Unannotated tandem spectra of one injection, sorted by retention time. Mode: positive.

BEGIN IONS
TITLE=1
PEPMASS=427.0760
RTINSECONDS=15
365.1067 13
297.0497 9
280.0435 8
279.0390 100
261.0274 30
237.0270 11
219.0181 14
189.0071 14
177.0066 10
170.9964 9
END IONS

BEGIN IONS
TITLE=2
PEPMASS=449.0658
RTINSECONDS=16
382.0838 6
381.0795 26
366.1094 17
365.1060 100
283.0138 8
279.0398 5
263.0568 4
253.0365 6
192.9881 14
184.0739 6
END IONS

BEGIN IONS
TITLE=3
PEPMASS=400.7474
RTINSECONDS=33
377.2045 17
351.2153 20
325.2246 12
256.1662 7
240.1346 13
231.0970 7
228.1693 14
226.1551 19
129.1021 100
84.0813 13
END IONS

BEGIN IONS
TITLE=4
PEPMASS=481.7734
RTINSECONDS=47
245.1128 100
242.1531 6
225.1199 5
216.1226 5
208.0992 8
180.1050 4
148.0585 4
131.1178 21
86.0959 10
70.0653 4
END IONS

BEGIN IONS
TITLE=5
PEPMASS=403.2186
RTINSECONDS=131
276.1530 19
258.1457 26
217.0817 32
187.1438 100
187.1083 22
171.0770 15
147.1138 18
142.1222 23
130.0849 28
129.1029 15
END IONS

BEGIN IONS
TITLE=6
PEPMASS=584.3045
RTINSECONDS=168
584.3051 9
464.7498 6
318.1485 19
317.1453 100
300.1181 18
299.1332 8
220.0921 12
212.1020 25
155.0819 38
127.0878 15
END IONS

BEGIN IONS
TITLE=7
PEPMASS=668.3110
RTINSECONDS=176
623.0388 12
622.0281 100
560.7684 18
560.2682 29
546.2636 11
545.7662 23
545.2653 42
540.2777 16
243.1086 35
110.0703 22
END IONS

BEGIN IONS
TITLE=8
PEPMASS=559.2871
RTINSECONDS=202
559.2861 85
342.1818 100
235.0909 65
229.0989 86
218.1120 91
215.1377 84
201.0882 88
200.1008 79
187.1428 68
183.1467 93
END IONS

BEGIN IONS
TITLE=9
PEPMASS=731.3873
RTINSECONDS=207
731.3820 16
612.3285 10
483.2870 8
426.2684 17
405.1947 14
328.2013 15
327.2004 82
299.2038 9
229.1364 15
228.1324 100
END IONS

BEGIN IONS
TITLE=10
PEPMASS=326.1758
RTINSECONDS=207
279.1303 5
226.1526 13
136.0744 20
129.1008 48
121.0826 10
120.0794 100
116.0694 15
103.0532 13
84.0807 7
70.0654 7
END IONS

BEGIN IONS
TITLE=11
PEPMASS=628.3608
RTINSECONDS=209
628.3613 96
515.2780 40
396.2213 19
395.2625 21
367.2676 22
283.1821 18
282.1788 100
211.1420 38
183.1476 16
169.0956 59
END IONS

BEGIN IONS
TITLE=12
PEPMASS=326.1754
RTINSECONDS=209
320.1575 6
279.1300 5
226.1528 13
136.0745 22
129.1008 49
121.0833 9
120.0795 100
116.0692 14
103.0537 12
84.0804 8
END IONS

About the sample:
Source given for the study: food metagenome
Instrument: maXis
Preparation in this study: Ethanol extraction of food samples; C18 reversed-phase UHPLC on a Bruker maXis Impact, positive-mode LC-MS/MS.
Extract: ethanol
Method: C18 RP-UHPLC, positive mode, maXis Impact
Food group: Infant_formula_NFS
Material: Formula (go max)
Project: GFOP - Food - Plate15 grain
Repository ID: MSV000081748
